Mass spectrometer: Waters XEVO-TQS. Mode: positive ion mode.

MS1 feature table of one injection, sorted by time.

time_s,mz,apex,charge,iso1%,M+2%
370,362.023,5.1e6,-,-,-
370,281.346,4.6e6,-,-,-
372,233.834,3.4e7,-,-,-
372,358.438,2.7e7,-,-,-
372,235.947,2.7e7,-,-,-
372,235.755,2.7e7,-,-,-
372,233.578,2.2e7,-,-,-
372,360.422,1.5e7,-,-,-
372,361.383,1.4e7,-,-,-
372,359.526,1.2e7,-,-,-
372,359.590,1.0e7,-,-,-
372,145.849,9.7e6,-,-,-
372,252.083,8.5e6,-,-,-
372,146.361,8.3e6,-,-,-
372,100.380,8.1e6,-,-,-
374,328.664,9.1e7,-,-,-
374,328.536,7.0e7,-,-,-
374,327.448,6.1e7,-,-,-
374,342.943,4.6e7,-,-,-
374,343.071,4.6e7,-,-,-
374,343.007,4.4e7,-,-,-
374,235.883,2.8e7,-,-,-
374,234.090,2.4e7,-,-,-
376,327.384,9.2e7,-,-,-
376,329.177,9.1e7,-,-,-
376,328.728,8.8e7,-,-,-
376,328.600,8.4e7,-,-,-
376,329.241,8.1e7,-,-,-
376,329.305,7.5e7,-,-,-
376,328.472,6.7e7,-,-,-
376,326.423,6.5e7,-,-,-
376,329.369,5.6e7,-,-,-
384,433.541,7.9e7,-,-,-
384,98.075,7.4e7,-,-,-
384,97.947,7.3e7,-,-,-
384,98.011,7.1e7,-,-,-
384,97.755,6.9e7,-,-,-
384,97.883,6.8e7,-,-,-
384,97.691,6.0e7,-,-,-
384,126.381,5.6e7,-,-,-
384,97.563,5.1e7,-,-,-
384,97.499,3.9e7,-,-,-
384,474.196,3.0e7,-,-,-
386,255.541,9.3e7,-,-,-
386,256.182,9.3e7,-,-,-
386,255.477,7.8e7,-,-,-
386,256.246,7.3e7,-,-,-
386,167.365,7.0e7,-,-,-
386,98.139,6.7e7,-,-,-
386,98.203,6.4e7,-,-,-
386,255.413,6.2e7,-,-,-
386,166.469,6.0e7,-,-,-
386,139.061,5.5e7,-,-,-
386,256.310,5.5e7,-,-,-
386,138.869,5.3e7,-,-,-
386,214.816,5.2e7,-,-,-
386,98.267,5.2e7,-,-,-
386,139.125,5.1e7,-,-,-
386,214.944,5.1e7,-,-,-
386,214.880,5.0e7,-,-,-
386,167.429,4.7e7,-,-,-
386,138.997,4.7e7,-,-,-
386,215.008,4.6e7,-,-,-
386,214.752,4.6e7,-,-,-
386,138.933,4.4e7,-,-,-
386,138.740,4.3e7,-,-,-
386,138.804,4.3e7,-,-,-
386,215.072,4.3e7,-,-,-
386,139.189,4.3e7,-,-,-
386,214.688,4.3e7,-,-,-
386,138.676,4.2e7,-,-,-
386,139.253,4.2e7,-,-,-
386,215.136,4.0e7,-,-,-
386,138.612,4.0e7,-,-,-
386,215.200,3.5e7,-,-,-
386,256.374,3.5e7,-,-,-
386,139.317,3.3e7,-,-,-
386,255.349,3.2e7,-,-,-
386,138.548,3.1e7,-,-,-
386,98.331,3.1e7,-,-,-
386,214.432,2.8e7,-,-,-
386,215.264,2.7e7,-,-,-
386,138.484,2.6e7,-,-,-
386,139.381,2.2e7,-,-,-
386,167.493,2.2e7,-,-,-
388,147.450,4.2e7,-,-,-
388,145.529,3.4e7,-,-,-
388,146.297,2.5e7,-,-,-
391,139.829,1.8e7,-,-,-
391,140.085,1.7e7,-,-,-
391,140.021,1.6e7,-,-,-
391,139.765,1.5e7,-,-,-
391,140.213,1.5e7,-,-,-
391,140.149,1.5e7,-,-,-
391,139.637,1.5e7,-,-,-
391,139.893,1.4e7,-,-,-
391,139.573,1.1e7,-,-,-
393,446.602,7.0e7,-,-,-
393,488.218,5.7e7,-,-,-
393,448.330,4.8e7,-,-,-
393,448.138,4.7e7,-,-,-
393,448.202,4.3e7,-,-,-
393,448.394,3.9e7,-,-,-
395,448.266,4.2e7,-,-,-
397,148.090,4.2e7,-,-,-
397,148.154,4.1e7,-,-,-
397,148.026,4.0e7,-,-,-
397,148.218,3.9e7,-,-,-
399,657.811,9.3e7,-,-,-
399,654.353,9.2e7,-,-,-
399,658.771,9.1e7,-,-,-
399,658.963,8.4e7,-,-,-
399,659.027,8.2e7,-,-,-
399,658.643,8.1e7,-,-,-
399,659.091,8.1e7,-,-,-
399,658.835,7.9e7,-,-,-
399,658.067,7.8e7,-,-,-
399,659.283,5.4e7,-,-,-
399,147.898,4.5e7,-,-,-
399,147.834,4.3e7,-,-,-
399,363.560,4.2e7,-,-,-
399,147.962,4.1e7,-,-,-
399,659.475,4.0e7,-,-,-
399,147.642,4.0e7,-,-,-
399,147.770,4.0e7,-,-,-
399,147.706,3.9e7,-,-,-
399,363.880,3.8e7,-,-,-
399,659.603,3.7e7,-,-,-
399,148.282,3.7e7,-,-,-
399,659.539,3.6e7,-,-,-
399,147.578,3.5e7,-,-,-
399,364.008,3.2e7,-,-,-
399,147.514,2.9e7,-,-,-
399,659.795,2.7e7,-,-,-
399,659.731,2.7e7,-,-,-
399,659.859,2.6e7,-,-,-
399,659.987,2.5e7,-,-,-
399,659.923,2.5e7,-,-,-
399,364.328,2.3e7,-,-,-
399,364.712,1.7e7,-,-,-
399,364.520,1.6e7,-,-,-
401,358.310,9.3e7,-,-,-
401,657.747,8.6e7,-,-,-
401,658.707,8.5e7,-,-,-
401,657.874,8.1e7,-,-,-
401,658.899,7.9e7,-,-,-
401,658.515,7.7e7,-,-,-
401,658.003,7.6e7,-,-,-
401,658.451,7.5e7,-,-,-
401,657.939,7.4e7,-,-,-
401,658.579,7.4e7,-,-,-
401,659.155,6.9e7,-,-,-
401,658.131,6.7e7,-,-,-
401,658.387,6.4e7,-,-,-
401,658.195,6.3e7,-,-,-
401,659.219,6.1e7,-,-,-
401,658.323,6.0e7,-,-,-
401,658.259,5.1e7,-,-,-
401,659.347,4.9e7,-,-,-
401,659.411,4.2e7,-,-,-
401,654.289,3.1e7,-,-,-
401,659.667,3.0e7,-,-,-
403,423.873,1.5e7,-,-,-
403,100.252,1.2e7,-,-,-
403,99.740,1.1e7,-,-,-
405,252.340,3.0e7,-,-,-
405,278.593,1.8e7,-,-,-
405,253.428,1.6e7,-,-,-
405,423.809,1.5e7,-,-,-
405,424.001,1.5e7,-,-,-
405,423.745,1.5e7,-,-,-
405,423.937,1.4e7,-,-,-
405,469.395,1.3e7,-,-,-
405,99.868,1.2e7,-,-,-
407,461.263,5.2e7,-,-,-
407,461.199,5.1e7,-,-,-
407,461.071,4.7e7,-,-,-
407,460.943,4.4e7,-,-,-
407,460.879,4.2e7,-,-,-
407,460.815,3.9e7,-,-,-
407,279.041,2.8e7,-,-,-
407,279.297,2.5e7,-,-,-
407,279.361,2.1e7,-,-,-
407,279.489,1.3e7,-,-,-
409,461.135,4.4e7,-,-,-
409,253.940,3.3e7,-,-,-
409,254.004,3.2e7,-,-,-
409,253.876,3.2e7,-,-,-
409,254.068,3.2e7,-,-,-
409,253.684,2.8e7,-,-,-
409,278.913,2.7e7,-,-,-
409,251.443,2.7e7,-,-,-
409,253.556,2.5e7,-,-,-
409,253.620,2.4e7,-,-,-
411,251.699,5.3e7,-,-,-
411,251.571,4.1e7,-,-,-
411,251.507,3.6e7,-,-,-
411,253.812,2.6e7,-,-,-
411,253.492,2.1e7,-,-,-
411,252.404,1.8e7,-,-,-
411,252.468,1.6e7,-,-,-
411,100.316,1.2e7,-,-,-
413,279.105,2.7e7,-,-,-
413,254.197,2.6e7,-,-,-
413,278.785,2.5e7,-,-,-
413,365.161,2.5e7,-,-,-
413,364.968,2.3e7,-,-,-
413,278.657,2.3e7,-,-,-
413,365.096,2.2e7,-,-,-
413,364.904,2.1e7,-,-,-
413,365.032,2.1e7,-,-,-
413,279.425,2.0e7,-,-,-
413,365.224,1.7e7,-,-,-
413,327.256,1.4e7,-,-,-
413,100.124,1.3e7,-,-,-
413,423.617,1.2e7,-,-,-
413,100.188,1.2e7,-,-,-
415,267.963,3.6e7,-,-,-
415,267.643,3.3e7,-,-,-
415,267.707,3.3e7,-,-,-
415,267.771,3.2e7,-,-,-
415,267.899,3.2e7,-,-,-
415,268.091,3.2e7,-,-,-
415,268.028,3.1e7,-,-,-
415,253.748,3.0e7,-,-,-
415,279.233,2.9e7,-,-,-
415,278.849,2.9e7,-,-,-
415,279.169,2.8e7,-,-,-
415,266.171,2.3e7,-,-,-
415,267.387,2.0e7,-,-,-
415,265.402,2.0e7,-,-,-
415,326.936,1.8e7,-,-,-
417,144.376,6.8e7,-,-,-
417,267.579,2.6e7,-,-,-
419,145.721,3.7e7,-,-,-
419,265.722,3.3e7,-,-,-
419,266.042,3.1e7,-,-,-
419,265.914,3.1e7,-,-,-
419,265.594,3.1e7,-,-,-
425,145.785,3.9e7,-,-,-
425,265.978,3.4e7,-,-,-
425,265.850,3.4e7,-,-,-
427,145.465,8.1e7,-,-,-
427,147.450,4.6e7,-,-,-
427,656.274,3.1e7,-,-,-
427,265.786,3.0e7,-,-,-
429,145.977,4.0e7,-,-,-
429,146.105,3.8e7,-,-,-
431,145.913,4.4e7,-,-,-
431,146.169,4.1e7,-,-,-
431,146.041,4.1e7,-,-,-
431,145.529,3.8e7,-,-,-
431,145.593,3.2e7,-,-,-
431,657.426,3.2e7,-,-,-
431,655.826,3.0e7,-,-,-
433,146.361,3.6e7,-,-,-
437,457.998,9.4e7,-,-,-
437,253.492,8.8e7,-,-,-
437,424.001,8.8e7,-,-,-
437,423.873,8.6e7,-,-,-
437,252.404,8.5e7,-,-,-
437,254.325,8.1e7,-,-,-
437,423.745,7.8e7,-,-,-
437,423.937,7.7e7,-,-,-
437,423.681,7.6e7,-,-,-
437,423.809,7.4e7,-,-,-
437,424.065,7.4e7,-,-,-
437,421.824,7.2e7,-,-,-
437,424.129,7.1e7,-,-,-
437,423.617,7.0e7,-,-,-
437,422.016,6.8e7,-,-,-
437,421.952,6.8e7,-,-,-
437,424.193,6.5e7,-,-,-
437,421.632,6.4e7,-,-,-
437,421.696,6.4e7,-,-,-
437,421.888,6.3e7,-,-,-
437,421.760,6.2e7,-,-,-
437,253.428,6.0e7,-,-,-
437,421.504,5.8e7,-,-,-
437,424.257,5.4e7,-,-,-
437,421.440,5.3e7,-,-,-
437,658.387,5.3e7,-,-,-
437,658.451,5.1e7,-,-,-
437,658.579,5.1e7,-,-,-
437,658.515,5.0e7,-,-,-
437,658.259,4.8e7,-,-,-
437,658.131,4.6e7,-,-,-
437,363.432,4.5e7,-,-,-
437,702.240,4.5e7,-,-,-
437,702.496,4.3e7,-,-,-
437,658.003,4.3e7,-,-,-
437,702.176,4.2e7,-,-,-
437,702.368,4.2e7,-,-,-
437,363.496,4.1e7,-,-,-
437,702.304,4.0e7,-,-,-
439,570.422,8.4e7,-,-,-
439,614.469,5.9e7,-,-,-
439,614.277,5.8e7,-,-,-
439,614.149,5.7e7,-,-,-
439,614.533,5.7e7,-,-,-
439,614.341,5.5e7,-,-,-
439,658.323,5.3e7,-,-,-
439,658.195,5.3e7,-,-,-
439,658.067,5.2e7,-,-,-
439,699.871,5.1e7,-,-,-
439,699.935,4.9e7,-,-,-
439,699.807,4.8e7,-,-,-
439,658.707,4.7e7,-,-,-
439,658.643,4.7e7,-,-,-
439,657.939,4.5e7,-,-,-
439,700.127,4.3e7,-,-,-
439,658.771,4.2e7,-,-,-
439,699.999,4.0e7,-,-,-
439,700.319,4.0e7,-,-,-
439,700.063,3.9e7,-,-,-
439,700.191,3.9e7,-,-,-
439,658.835,3.7e7,-,-,-
439,658.899,3.2e7,-,-,-
441,570.486,7.2e7,-,-,-
441,614.213,5.8e7,-,-,-
444,526.247,7.6e7,-,-,-
444,526.439,7.2e7,-,-,-
444,526.375,7.1e7,-,-,-
444,526.311,7.0e7,-,-,-
444,526.503,6.9e7,-,-,-
444,526.183,6.9e7,-,-,-
444,526.119,6.8e7,-,-,-
444,526.631,6.4e7,-,-,-
444,526.567,6.2e7,-,-,-
444,526.055,5.9e7,-,-,-
444,482.391,5.5e7,-,-,-
444,525.991,5.4e7,-,-,-
444,482.263,5.4e7,-,-,-
444,482.519,5.2e7,-,-,-
444,482.455,4.9e7,-,-,-
444,146.105,3.7e7,-,-,-
446,761.201,4.6e7,-,-,-
446,761.457,4.5e7,-,-,-
446,761.393,4.3e7,-,-,-
446,145.849,3.9e7,-,-,-
446,146.169,3.4e7,-,-,-
448,716.964,5.2e7,-,-,-
448,717.285,5.1e7,-,-,-
448,673.111,5.0e7,-,-,-
448,717.413,4.7e7,-,-,-
448,717.349,4.7e7,-,-,-
448,717.220,4.5e7,-,-,-
448,717.477,4.2e7,-,-,-
448,717.541,4.1e7,-,-,-
448,145.977,3.9e7,-,-,-
448,146.041,3.9e7,-,-,-
450,628.617,9.1e7,-,-,-
450,628.681,7.3e7,-,-,-
450,672.727,7.0e7,-,-,-
450,628.745,6.7e7,-,-,-
450,672.791,6.7e7,-,-,-
450,628.873,6.4e7,-,-,-
450,672.855,5.7e7,-,-,-
450,672.983,5.7e7,-,-,-
450,672.919,5.6e7,-,-,-
450,673.175,5.5e7,-,-,-
450,629.002,5.2e7,-,-,-
450,673.239,4.9e7,-,-,-
450,673.047,4.8e7,-,-,-
450,629.129,4.8e7,-,-,-
450,673.303,4.4e7,-,-,-
450,627.849,4.3e7,-,-,-
450,673.367,4.1e7,-,-,-
450,673.431,3.9e7,-,-,-
452,584.635,9.4e7,-,-,-
452,583.995,8.4e7,-,-,-
452,583.931,8.0e7,-,-,-
452,628.809,6.5e7,-,-,-
452,584.827,6.3e7,-,-,-
452,583.867,6.2e7,-,-,-
452,627.913,6.2e7,-,-,-
452,628.937,5.3e7,-,-,-
452,629.194,4.3e7,-,-,-
452,629.258,4.1e7,-,-,-
454,731.753,9.1e7,-,-,-
454,584.699,8.1e7,-,-,-
454,584.763,6.8e7,-,-,-
454,584.891,6.1e7,-,-,-
454,584.955,5.4e7,-,-,-
454,585.019,4.9e7,-,-,-
454,585.275,4.1e7,-,-,-
454,585.467,3.8e7,-,-,-
456,540.140,9.4e7,-,-,-
456,540.012,9.4e7,-,-,-
456,540.588,9.2e7,-,-,-
456,540.076,9.1e7,-,-,-
456,540.652,8.2e7,-,-,-
456,539.948,8.0e7,-,-,-
456,539.884,6.9e7,-,-,-
456,540.716,6.7e7,-,-,-
456,540.780,6.2e7,-,-,-
456,540.844,5.6e7,-,-,-
456,774.389,5.3e7,-,-,-
456,540.908,5.1e7,-,-,-
458,496.284,8.3e7,-,-,-
